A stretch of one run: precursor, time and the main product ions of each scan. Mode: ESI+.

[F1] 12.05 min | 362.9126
| m/z | rel. int. |
|---|---|
| 92.990 | 5 |
| 122.978 | 7 |
| 158.964 | 100 |
| 226.945 | 24 |
| 230.059 | 9 |
| 231.064 | 10 |
| 232.062 | 16 |
| 240.064 | 12 |
| 242.049 | 11 |
| 245.050 | 5 |
| 255.069 | 11 |
| 269.298 | 14 |
| 295.146 | 3 |
| 324.349 | 5 |
| 361.280 | 9 |

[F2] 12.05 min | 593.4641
| m/z | rel. int. |
|---|---|
| 129.983 | 58 |
| 133.103 | 72 |
| 157.086 | 80 |
| 158.961 | 71 |
| 175.040 | 47 |
| 200.953 | 78 |
| 218.918 | 55 |
| 226.947 | 71 |
| 250.926 | 64 |
| 254.291 | 94 |
| 265.966 | 80 |
| 275.153 | 53 |
| 277.223 | 72 |
| 280.197 | 54 |
| 281.001 | 64 |
| 282.942 | 50 |
| 294.934 | 50 |
| 298.913 | 56 |
| 319.155 | 50 |
| 329.257 | 100 |
| 330.942 | 97 |
| 340.352 | 56 |
| 352.894 | 58 |
| 363.929 | 56 |
| 404.917 | 65 |
| 420.882 | 51 |
| 421.895 | 55 |
| 445.303 | 58 |
| 462.333 | 53 |
| 505.068 | 54 |
| 527.390 | 65 |
| 544.209 | 67 |
| 575.463 | 45 |
| 590.406 | 40 |
| 591.379 | 54 |
| 591.461 | 76 |

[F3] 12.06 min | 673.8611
| m/z | rel. int. |
|---|---|
| 99.975 | 17 |
| 129.984 | 17 |
| 150.126 | 18 |
| 158.963 | 19 |
| 180.142 | 18 |
| 188.010 | 15 |
| 200.950 | 65 |
| 221.977 | 17 |
| 226.952 | 71 |
| 227.953 | 31 |
| 228.952 | 15 |
| 265.073 | 15 |
| 265.960 | 100 |
| 266.953 | 35 |
| 294.930 | 17 |
| 301.896 | 15 |
| 306.242 | 17 |
| 319.177 | 14 |
| 330.243 | 16 |
| 336.921 | 45 |
| 337.929 | 16 |
| 362.900 | 15 |
| 401.955 | 18 |
| 419.348 | 17 |
| 430.909 | 23 |
| 447.378 | 20 |
| 447.902 | 18 |
| 448.363 | 14 |
| 467.908 | 20 |
| 469.274 | 21 |
| 472.906 | 15 |
| 488.993 | 16 |
| 556.492 | 16 |
| 595.500 | 20 |
| 624.836 | 20 |
| 650.876 | 16 |

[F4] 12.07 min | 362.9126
| m/z | rel. int. |
|---|---|
| 90.975 | 13 |
| 137.122 | 15 |
| 149.123 | 10 |
| 158.963 | 100 |
| 159.961 | 13 |
| 160.964 | 8 |
| 161.128 | 3 |
| 162.049 | 7 |
| 206.115 | 8 |
| 226.949 | 17 |
| 227.080 | 9 |
| 230.058 | 20 |
| 232.057 | 9 |
| 240.058 | 20 |
| 341.142 | 6 |
| 361.220 | 12 |

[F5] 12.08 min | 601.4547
| m/z | rel. int. |
|---|---|
| 144.930 | 6 |
| 145.059 | 7 |
| 158.963 | 27 |
| 159.971 | 6 |
| 190.922 | 5 |
| 191.024 | 3 |
| 200.949 | 11 |
| 203.091 | 9 |
| 226.166 | 7 |
| 226.949 | 100 |
| 227.960 | 8 |
| 230.926 | 7 |
| 240.291 | 5 |
| 245.069 | 6 |
| 265.965 | 7 |
| 294.933 | 8 |
| 305.120 | 6 |
| 316.197 | 7 |
| 326.946 | 4 |
| 329.235 | 9 |
| 362.923 | 16 |
| 369.207 | 6 |
| 373.233 | 9 |
| 378.236 | 7 |
| 397.229 | 5 |
| 430.937 | 6 |
| 431.924 | 7 |
| 446.362 | 7 |
| 495.733 | 10 |
| 500.908 | 9 |
| 531.173 | 6 |
| 547.287 | 8 |
| 566.344 | 8 |
| 592.837 | 10 |
| 594.840 | 5 |
| 599.324 | 6 |

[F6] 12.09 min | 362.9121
| m/z | rel. int. |
|---|---|
| 90.976 | 28 |
| 158.964 | 100 |
| 159.966 | 14 |
| 161.116 | 8 |
| 226.953 | 53 |
| 228.775 | 5 |
| 230.061 | 26 |
| 231.074 | 10 |
| 232.058 | 12 |
| 240.054 | 18 |
| 242.047 | 15 |
| 295.088 | 10 |
| 303.978 | 5 |
| 308.230 | 8 |
| 344.223 | 14 |
| 360.366 | 8 |
| 361.156 | 11 |
| 361.258 | 9 |

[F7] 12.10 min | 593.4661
| m/z | rel. int. |
|---|---|
| 125.093 | 49 |
| 158.958 | 53 |
| 161.073 | 41 |
| 174.938 | 54 |
| 193.082 | 34 |
| 207.991 | 33 |
| 213.157 | 60 |
| 216.922 | 47 |
| 222.117 | 53 |
| 223.145 | 50 |
| 226.947 | 100 |
| 227.137 | 41 |
| 243.942 | 63 |
| 249.180 | 60 |
| 252.198 | 54 |
| 284.908 | 62 |
| 303.264 | 54 |
| 311.319 | 37 |
| 320.851 | 57 |
| 322.854 | 37 |
| 331.261 | 43 |
| 352.898 | 82 |
| 364.029 | 56 |
| 367.355 | 36 |
| 385.286 | 37 |
| 393.297 | 44 |
| 414.157 | 46 |
| 414.878 | 42 |
| 445.212 | 41 |
| 458.128 | 35 |
| 461.406 | 30 |
| 524.234 | 38 |
| 588.335 | 50 |
| 590.398 | 46 |
| 590.549 | 43 |
| 591.477 | 35 |

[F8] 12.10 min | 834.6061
| m/z | rel. int. |
|---|---|
| 140.956 | 12 |
| 150.131 | 13 |
| 158.961 | 22 |
| 173.076 | 12 |
| 184.077 | 10 |
| 226.949 | 100 |
| 294.935 | 18 |
| 334.216 | 10 |
| 350.249 | 11 |
| 354.909 | 12 |
| 362.922 | 75 |
| 367.057 | 11 |
| 368.145 | 12 |
| 391.312 | 10 |
| 420.887 | 13 |
| 430.913 | 95 |
| 430.974 | 17 |
| 431.917 | 12 |
| 472.929 | 17 |
| 488.863 | 12 |
| 489.866 | 14 |
| 498.898 | 23 |
| 501.279 | 11 |
| 522.613 | 13 |
| 523.614 | 11 |
| 566.891 | 17 |
| 584.485 | 13 |
| 602.076 | 12 |
| 631.522 | 10 |
| 634.882 | 11 |
| 654.396 | 10 |
| 673.880 | 11 |
| 702.863 | 16 |
| 721.563 | 12 |
| 768.993 | 10 |
| 831.684 | 13 |

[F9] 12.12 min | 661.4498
| m/z | rel. int. |
|---|---|
| 129.986 | 12 |
| 158.965 | 34 |
| 209.074 | 15 |
| 226.951 | 37 |
| 232.147 | 10 |
| 233.085 | 12 |
| 243.943 | 19 |
| 255.026 | 14 |
| 256.949 | 12 |
| 265.961 | 21 |
| 284.917 | 17 |
| 294.969 | 13 |
| 305.243 | 16 |
| 333.959 | 14 |
| 348.152 | 11 |
| 352.910 | 12 |
| 362.926 | 13 |
| 378.907 | 11 |
| 392.114 | 12 |
| 393.227 | 15 |
| 397.306 | 18 |
| 408.885 | 12 |
| 420.276 | 11 |
| 422.862 | 14 |
| 434.880 | 16 |
| 441.090 | 10 |
| 460.193 | 13 |
| 553.120 | 11 |
| 576.454 | 10 |
| 586.730 | 12 |
| 593.487 | 100 |
| 593.974 | 13 |
| 594.489 | 46 |
| 595.499 | 24 |
| 659.488 | 10 |
| 659.587 | 19 |

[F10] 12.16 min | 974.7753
| m/z | rel. int. |
|---|---|
| 158.965 | 19 |
| 226.953 | 56 |
| 242.925 | 11 |
| 294.935 | 22 |
| 362.927 | 60 |
| 364.919 | 20 |
| 378.916 | 10 |
| 385.374 | 10 |
| 430.916 | 100 |
| 430.982 | 14 |
| 431.925 | 22 |
| 433.989 | 9 |
| 446.895 | 13 |
| 472.927 | 10 |
| 498.903 | 53 |
| 499.903 | 12 |
| 554.395 | 10 |
| 565.173 | 10 |
| 566.888 | 69 |
| 566.996 | 9 |
| 567.893 | 15 |
| 616.457 | 12 |
| 634.881 | 34 |
| 635.873 | 11 |
| 702.862 | 38 |
| 725.142 | 15 |
| 731.856 | 11 |
| 767.783 | 10 |
| 769.449 | 9 |
| 801.649 | 10 |
| 834.638 | 13 |
| 835.642 | 21 |
| 838.845 | 12 |
| 861.053 | 10 |
| 911.811 | 11 |
| 966.778 | 12 |

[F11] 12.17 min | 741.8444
| m/z | rel. int. |
|---|---|
| 158.968 | 48 |
| 173.074 | 17 |
| 174.938 | 14 |
| 177.011 | 18 |
| 200.955 | 50 |
| 226.952 | 100 |
| 242.922 | 17 |
| 243.939 | 14 |
| 264.922 | 21 |
| 265.962 | 54 |
| 267.013 | 16 |
| 277.199 | 15 |
| 294.943 | 16 |
| 309.291 | 19 |
| 309.984 | 22 |
| 333.958 | 16 |
| 334.021 | 15 |
| 336.925 | 42 |
| 341.258 | 14 |
| 344.934 | 19 |
| 352.889 | 17 |
| 363.920 | 17 |
| 383.883 | 23 |
| 390.305 | 14 |
| 401.937 | 18 |
| 404.916 | 30 |
| 405.336 | 15 |
| 430.917 | 21 |
| 436.863 | 15 |
| 469.928 | 14 |
| 476.896 | 16 |
| 498.895 | 13 |
| 515.894 | 22 |
| 583.867 | 15 |
| 589.463 | 15 |
| 680.522 | 15 |

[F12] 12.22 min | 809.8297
| m/z | rel. int. |
|---|---|
| 129.988 | 19 |
| 135.099 | 14 |
| 150.127 | 81 |
| 158.969 | 16 |
| 193.121 | 17 |
| 197.110 | 15 |
| 226.950 | 100 |
| 227.951 | 19 |
| 229.169 | 13 |
| 265.963 | 49 |
| 267.982 | 13 |
| 275.091 | 14 |
| 278.711 | 12 |
| 333.944 | 13 |
| 333.973 | 14 |
| 336.926 | 41 |
| 360.242 | 13 |
| 362.919 | 31 |
| 378.903 | 12 |
| 401.937 | 53 |
| 404.916 | 21 |
| 420.875 | 13 |
| 430.927 | 14 |
| 434.436 | 14 |
| 469.927 | 29 |
| 472.901 | 44 |
| 503.095 | 12 |
| 515.897 | 13 |
| 537.915 | 18 |
| 566.899 | 15 |
| 566.932 | 13 |
| 579.885 | 14 |
| 609.891 | 12 |
| 611.297 | 12 |
| 718.835 | 14 |
| 765.466 | 12 |

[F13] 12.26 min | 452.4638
| m/z | rel. int. |
|---|---|
| 107.980 | 66 |
| 176.140 | 97 |
| 200.194 | 90 |
| 228.228 | 90 |
| 256.267 | 76 |
| 256.305 | 100 |
| 284.296 | 90 |
| 302.108 | 76 |
| 317.197 | 87 |
| 318.986 | 60 |
| 335.185 | 53 |
| 343.135 | 65 |
| 349.189 | 89 |
| 383.418 | 35 |
| 386.178 | 42 |
| 391.287 | 56 |
| 432.269 | 45 |
| 450.270 | 48 |

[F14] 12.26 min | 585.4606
| m/z | rel. int. |
|---|---|
| 88.931 | 17 |
| 106.949 | 25 |
| 129.988 | 41 |
| 136.113 | 17 |
| 158.964 | 71 |
| 175.956 | 13 |
| 200.948 | 29 |
| 226.952 | 59 |
| 226.993 | 15 |
| 227.047 | 14 |
| 242.924 | 27 |
| 243.940 | 38 |
| 252.117 | 12 |
| 261.158 | 13 |
| 265.962 | 16 |
| 267.972 | 11 |
| 294.945 | 19 |
| 299.919 | 12 |
| 311.081 | 11 |
| 327.077 | 13 |
| 336.922 | 17 |
| 362.917 | 12 |
| 368.184 | 18 |
| 415.361 | 14 |
| 433.159 | 15 |
| 434.884 | 20 |
| 524.914 | 16 |
| 560.068 | 10 |
| 564.575 | 14 |
| 567.471 | 100 |
| 568.471 | 24 |
| 569.485 | 21 |
| 569.492 | 21 |
| 569.831 | 14 |
| 583.389 | 28 |
| 583.476 | 11 |

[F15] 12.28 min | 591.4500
| m/z | rel. int. |
|---|---|
| 129.984 | 34 |
| 136.111 | 31 |
| 151.070 | 21 |
| 151.149 | 18 |
| 158.965 | 30 |
| 200.955 | 60 |
| 218.918 | 21 |
| 226.951 | 37 |
| 230.934 | 21 |
| 241.195 | 31 |
| 251.007 | 30 |
| 302.985 | 23 |
| 309.211 | 34 |
| 313.270 | 25 |
| 323.146 | 29 |
| 331.278 | 31 |
| 337.933 | 38 |
| 337.958 | 16 |
| 349.261 | 16 |
| 362.914 | 35 |
| 366.218 | 24 |
| 366.896 | 100 |
| 370.254 | 15 |
| 385.164 | 24 |
| 413.253 | 36 |
| 432.946 | 18 |
| 434.895 | 23 |
| 441.088 | 20 |
| 452.183 | 29 |
| 473.335 | 27 |
| 521.307 | 22 |
| 574.543 | 29 |
| 575.526 | 20 |
| 589.392 | 42 |
| 589.474 | 28 |
| 589.542 | 23 |

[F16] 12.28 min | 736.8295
| m/z | rel. int. |
|---|---|
| 158.967 | 20 |
| 159.969 | 12 |
| 226.951 | 100 |
| 227.951 | 11 |
| 242.929 | 9 |
| 260.873 | 13 |
| 267.960 | 11 |
| 294.941 | 9 |
| 328.026 | 12 |
| 352.893 | 11 |
| 362.928 | 19 |
| 363.917 | 11 |
| 394.883 | 19 |
| 420.878 | 11 |
| 429.916 | 9 |
| 430.919 | 39 |
| 431.916 | 19 |
| 432.923 | 13 |
| 434.924 | 12 |
| 442.866 | 20 |
| 464.895 | 16 |
| 490.857 | 12 |
| 498.900 | 19 |
| 499.904 | 10 |
| 522.589 | 9 |
| 542.910 | 10 |
| 547.450 | 10 |
| 566.887 | 25 |
| 599.431 | 12 |
| 634.877 | 12 |
| 634.967 | 9 |
| 640.858 | 9 |
| 702.872 | 10 |
| 733.830 | 9 |
| 734.547 | 13 |
| 734.650 | 12 |

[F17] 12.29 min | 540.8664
| m/z | rel. int. |
|---|---|
| 129.988 | 32 |
| 131.001 | 17 |
| 131.993 | 18 |
| 132.988 | 13 |
| 133.981 | 15 |
| 135.003 | 13 |
| 148.091 | 14 |
| 150.125 | 14 |
| 158.963 | 25 |
| 197.974 | 33 |
| 198.985 | 14 |
| 200.954 | 100 |
| 224.898 | 8 |
| 226.952 | 42 |
| 243.133 | 19 |
| 243.944 | 11 |
| 260.192 | 11 |
| 265.958 | 17 |
| 266.968 | 17 |
| 266.990 | 12 |
| 282.306 | 7 |
| 309.897 | 11 |
| 310.924 | 13 |
| 336.935 | 11 |
| 339.163 | 18 |
| 366.915 | 14 |
| 371.891 | 14 |
| 379.909 | 22 |
| 387.178 | 10 |
| 404.440 | 8 |
| 415.201 | 20 |
| 420.865 | 9 |
| 474.466 | 14 |
| 488.853 | 15 |
| 537.189 | 8 |
| 539.364 | 12 |

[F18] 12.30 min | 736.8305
| m/z | rel. int. |
|---|---|
| 158.962 | 42 |
| 226.952 | 100 |
| 227.958 | 27 |
| 242.925 | 15 |
| 243.947 | 20 |
| 263.086 | 13 |
| 276.931 | 13 |
| 326.992 | 11 |
| 334.939 | 13 |
| 362.928 | 73 |
| 363.929 | 12 |
| 394.888 | 12 |
| 401.935 | 16 |
| 404.909 | 13 |
| 430.917 | 50 |
| 431.921 | 13 |
| 459.901 | 11 |
| 464.861 | 11 |
| 465.222 | 11 |
| 466.274 | 14 |
| 498.904 | 33 |
| 499.902 | 21 |
| 522.609 | 18 |
| 530.875 | 11 |
| 556.865 | 16 |
| 561.938 | 11 |
| 566.892 | 19 |
| 567.889 | 12 |
| 570.876 | 12 |
| 598.404 | 11 |
| 641.836 | 15 |
| 690.921 | 15 |
| 702.867 | 25 |
| 733.520 | 12 |
| 734.537 | 12 |
| 734.574 | 12 |

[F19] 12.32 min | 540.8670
| m/z | rel. int. |
|---|---|
| 129.987 | 37 |
| 137.058 | 7 |
| 158.963 | 26 |
| 161.013 | 11 |
| 197.970 | 8 |
| 198.957 | 10 |
| 200.953 | 100 |
| 201.051 | 14 |
| 226.952 | 22 |
| 237.117 | 8 |
| 245.058 | 14 |
| 265.970 | 20 |
| 269.001 | 10 |
| 269.076 | 17 |
| 270.969 | 21 |
| 276.928 | 11 |
| 294.940 | 9 |
| 306.895 | 11 |
| 310.209 | 10 |
| 315.132 | 5 |
| 340.168 | 10 |
| 354.203 | 12 |
| 359.119 | 13 |
| 474.466 | 6 |
| 521.530 | 6 |
| 538.288 | 11 |
| 538.325 | 9 |

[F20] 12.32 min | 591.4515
| m/z | rel. int. |
|---|---|
| 107.962 | 50 |
| 158.964 | 75 |
| 159.032 | 42 |
| 179.146 | 42 |
| 207.203 | 44 |
| 216.033 | 35 |
| 216.920 | 99 |
| 226.950 | 100 |
| 229.161 | 41 |
| 243.940 | 38 |
| 244.276 | 36 |
| 251.199 | 35 |
| 281.927 | 32 |
| 282.319 | 56 |
| 299.920 | 31 |
| 317.914 | 46 |
| 331.278 | 36 |
| 333.171 | 27 |
| 342.016 | 32 |
| 349.278 | 40 |
| 385.202 | 74 |
| 415.854 | 34 |
| 434.873 | 45 |
| 475.319 | 52 |
| 479.132 | 35 |
| 493.222 | 28 |
| 554.864 | 35 |
| 573.514 | 49 |
| 573.617 | 39 |
| 575.520 | 27 |
| 583.208 | 47 |
| 588.485 | 52 |
| 588.594 | 27 |
| 589.395 | 36 |
| 589.483 | 28 |
| 589.546 | 31 |

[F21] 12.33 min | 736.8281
| m/z | rel. int. |
|---|---|
| 158.964 | 22 |
| 200.954 | 13 |
| 226.950 | 81 |
| 227.958 | 15 |
| 242.969 | 11 |
| 270.975 | 12 |
| 294.941 | 15 |
| 301.138 | 12 |
| 327.899 | 16 |
| 328.898 | 18 |
| 354.884 | 14 |
| 362.924 | 100 |
| 363.926 | 15 |
| 420.877 | 14 |
| 430.912 | 84 |
| 431.919 | 13 |
| 446.887 | 11 |
| 472.897 | 13 |
| 498.885 | 16 |
| 498.917 | 30 |
| 500.903 | 13 |
| 549.439 | 14 |
| 556.999 | 18 |
| 566.885 | 51 |
| 598.875 | 11 |
| 599.128 | 11 |
| 601.180 | 17 |
| 634.889 | 54 |
| 635.863 | 20 |
| 668.490 | 14 |
| 702.869 | 22 |
| 703.867 | 13 |
| 704.888 | 14 |
| 710.835 | 11 |
| 734.804 | 18 |
| 734.875 | 16 |

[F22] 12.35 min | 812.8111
| m/z | rel. int. |
|---|---|
| 106.949 | 19 |
| 150.128 | 61 |
| 151.131 | 34 |
| 158.961 | 27 |
| 200.954 | 16 |
| 226.949 | 100 |
| 242.919 | 18 |
| 362.916 | 43 |
| 363.930 | 20 |
| 379.920 | 16 |
| 401.936 | 34 |
| 404.912 | 34 |
| 406.961 | 18 |
| 430.910 | 27 |
| 431.916 | 17 |
| 446.882 | 16 |
| 448.402 | 17 |
| 464.881 | 17 |
| 468.997 | 18 |
| 469.929 | 34 |
| 472.901 | 16 |
| 498.903 | 17 |
| 522.610 | 19 |
| 523.589 | 16 |
| 537.909 | 44 |
| 540.887 | 43 |
| 566.894 | 25 |
| 567.901 | 16 |
| 608.870 | 26 |
| 610.900 | 20 |
| 650.398 | 18 |
| 676.844 | 16 |
| 753.446 | 18 |
| 787.791 | 16 |
| 810.518 | 18 |
| 810.616 | 23 |

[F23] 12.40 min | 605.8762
| m/z | rel. int. |
|---|---|
| 129.984 | 22 |
| 158.964 | 21 |
| 179.063 | 17 |
| 197.972 | 36 |
| 198.961 | 17 |
| 200.951 | 100 |
| 226.949 | 72 |
| 227.954 | 23 |
| 230.059 | 16 |
| 242.931 | 14 |
| 265.962 | 48 |
| 267.964 | 19 |
| 268.941 | 7 |
| 275.108 | 17 |
| 294.942 | 11 |
| 296.897 | 15 |
| 301.223 | 23 |
| 336.925 | 20 |
| 361.180 | 11 |
| 362.910 | 6 |
| 363.252 | 8 |
| 372.289 | 23 |
| 389.330 | 13 |
| 404.331 | 12 |
| 404.931 | 23 |
| 405.472 | 7 |
| 430.914 | 12 |
| 434.889 | 12 |
| 443.933 | 20 |
| 489.397 | 5 |
| 502.881 | 17 |
| 505.075 | 12 |
| 565.229 | 9 |
| 602.459 | 7 |
| 603.402 | 18 |
| 604.287 | 13 |

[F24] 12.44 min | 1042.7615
| m/z | rel. int. |
|---|---|
| 158.964 | 20 |
| 226.949 | 100 |
| 227.951 | 12 |
| 243.939 | 17 |
| 265.956 | 14 |
| 286.951 | 14 |
| 294.928 | 24 |
| 336.929 | 12 |
| 362.924 | 37 |
| 366.939 | 12 |
| 401.930 | 14 |
| 404.082 | 15 |
| 430.911 | 81 |
| 431.921 | 18 |
| 445.972 | 12 |
| 498.902 | 33 |
| 499.899 | 15 |
| 501.252 | 12 |
| 554.449 | 12 |
| 566.893 | 66 |
| 567.896 | 14 |
| 568.884 | 20 |
| 583.499 | 16 |
| 634.877 | 68 |
| 635.876 | 14 |
| 639.273 | 13 |
| 659.957 | 14 |
| 702.867 | 32 |
| 704.851 | 12 |
| 704.912 | 15 |
| 770.856 | 36 |
| 770.945 | 18 |
| 771.853 | 13 |
| 825.292 | 15 |
| 838.825 | 29 |
| 906.801 | 20 |

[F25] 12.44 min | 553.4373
| m/z | rel. int. |
|---|---|
| 123.043 | 19 |
| 129.985 | 24 |
| 136.010 | 16 |
| 148.939 | 19 |
| 158.962 | 26 |
| 159.119 | 26 |
| 167.107 | 26 |
| 179.065 | 19 |
| 185.132 | 29 |
| 200.955 | 56 |
| 216.920 | 56 |
| 226.949 | 100 |
| 243.946 | 17 |
| 265.958 | 27 |
| 266.963 | 27 |
| 268.940 | 14 |
| 281.001 | 17 |
| 287.946 | 11 |
| 294.938 | 14 |
| 321.882 | 29 |
| 333.108 | 19 |
| 336.264 | 19 |
| 336.954 | 16 |
| 362.925 | 13 |
| 389.179 | 18 |
| 441.252 | 19 |
| 451.499 | 17 |
| 469.736 | 11 |
| 473.899 | 18 |
| 474.896 | 15 |
| 515.404 | 18 |
| 546.250 | 19 |
| 548.476 | 16 |
| 550.622 | 8 |
| 551.351 | 22 |
| 551.636 | 12 |

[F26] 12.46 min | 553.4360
| m/z | rel. int. |
|---|---|
| 90.975 | 65 |
| 95.090 | 55 |
| 129.988 | 29 |
| 134.998 | 46 |
| 150.134 | 31 |
| 158.965 | 96 |
| 161.161 | 40 |
| 175.035 | 34 |
| 200.949 | 100 |
| 203.066 | 41 |
| 216.928 | 56 |
| 217.030 | 26 |
| 226.949 | 81 |
| 250.939 | 41 |
| 265.957 | 55 |
| 267.966 | 38 |
| 268.938 | 34 |
| 271.988 | 34 |
| 273.180 | 33 |
| 294.932 | 33 |
| 336.922 | 40 |
| 357.181 | 34 |
| 362.924 | 29 |
| 402.923 | 28 |
| 430.930 | 39 |
| 473.952 | 30 |
| 485.104 | 31 |
| 487.338 | 29 |
| 495.336 | 27 |
| 497.277 | 41 |
| 515.427 | 30 |
| 545.777 | 24 |
| 550.615 | 67 |
| 551.281 | 40 |
| 551.633 | 32 |
| 551.735 | 39 |

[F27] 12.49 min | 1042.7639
| m/z | rel. int. |
|---|---|
| 158.966 | 33 |
| 216.926 | 20 |
| 226.952 | 91 |
| 241.176 | 15 |
| 242.922 | 19 |
| 279.973 | 17 |
| 285.145 | 17 |
| 310.900 | 18 |
| 362.925 | 35 |
| 378.894 | 15 |
| 423.495 | 20 |
| 430.914 | 39 |
| 431.920 | 31 |
| 498.899 | 80 |
| 527.903 | 13 |
| 540.895 | 14 |
| 563.444 | 13 |
| 566.893 | 66 |
| 567.877 | 16 |
| 567.910 | 13 |
| 568.903 | 15 |
| 579.399 | 13 |
| 599.178 | 14 |
| 634.879 | 53 |
| 635.042 | 15 |
| 702.871 | 100 |
| 737.868 | 21 |
| 757.611 | 15 |
| 770.852 | 27 |
| 771.854 | 14 |
| 772.844 | 19 |
| 838.831 | 25 |
| 838.852 | 14 |
| 906.822 | 13 |
| 981.756 | 15 |
| 986.964 | 14 |

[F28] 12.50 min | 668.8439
| m/z | rel. int. |
|---|---|
| 158.968 | 25 |
| 226.824 | 9 |
| 226.951 | 100 |
| 259.923 | 12 |
| 265.962 | 9 |
| 294.938 | 18 |
| 336.925 | 11 |
| 362.923 | 37 |
| 363.947 | 12 |
| 364.928 | 14 |
| 394.903 | 9 |
| 430.917 | 58 |
| 430.969 | 8 |
| 431.926 | 10 |
| 432.929 | 9 |
| 433.911 | 11 |
| 447.927 | 15 |
| 462.880 | 10 |
| 463.874 | 11 |
| 469.925 | 20 |
| 484.401 | 11 |
| 496.158 | 9 |
| 498.897 | 33 |
| 553.431 | 8 |
| 554.476 | 10 |
| 566.888 | 30 |
| 567.914 | 11 |
| 572.850 | 9 |
| 619.397 | 9 |
| 624.882 | 12 |
| 634.877 | 17 |
| 636.879 | 13 |
| 665.402 | 11 |
| 665.453 | 10 |
| 665.561 | 9 |
| 665.710 | 9 |

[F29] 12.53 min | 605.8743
| m/z | rel. int. |
|---|---|
| 129.984 | 15 |
| 158.965 | 16 |
| 197.981 | 15 |
| 200.953 | 56 |
| 218.915 | 16 |
| 226.952 | 38 |
| 227.961 | 14 |
| 242.931 | 14 |
| 243.944 | 19 |
| 256.967 | 17 |
| 265.964 | 100 |
| 266.966 | 22 |
| 294.929 | 24 |
| 295.953 | 16 |
| 333.953 | 22 |
| 336.933 | 61 |
| 336.990 | 16 |
| 362.920 | 15 |
| 363.937 | 13 |
| 364.940 | 13 |
| 393.308 | 12 |
| 401.934 | 28 |
| 404.928 | 31 |
| 405.334 | 21 |
| 420.895 | 30 |
| 430.929 | 14 |
| 435.310 | 13 |
| 469.922 | 29 |
| 485.243 | 13 |
| 488.871 | 12 |
| 503.871 | 13 |
| 540.905 | 12 |
| 547.409 | 18 |
| 603.503 | 16 |
| 603.547 | 19 |
| 604.339 | 19 |

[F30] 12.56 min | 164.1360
| m/z | rel. int. |
|---|---|
| 94.073 | 10 |
| 106.065 | 9 |
| 117.074 | 9 |
| 118.065 | 10 |
| 119.074 | 12 |
| 120.082 | 48 |
| 121.091 | 14 |
| 123.099 | 7 |
| 133.087 | 7 |
| 134.097 | 90 |
| 135.105 | 100 |
| 136.103 | 9 |
| 136.120 | 11 |
| 137.147 | 5 |
| 145.087 | 12 |
| 147.023 | 3 |
| 147.098 | 7 |
| 148.115 | 27 |
| 149.120 | 25 |
| 149.140 | 8 |
| 150.124 | 4 |

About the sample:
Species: Acropora yongei
Instrument: maXis
Method: C18 UPLC, positive ESI, maXis Q-TOF
Extract: 70% methanol
Material: coral tissue extract
Title: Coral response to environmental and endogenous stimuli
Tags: coral, bleaching, growth, ontogeny
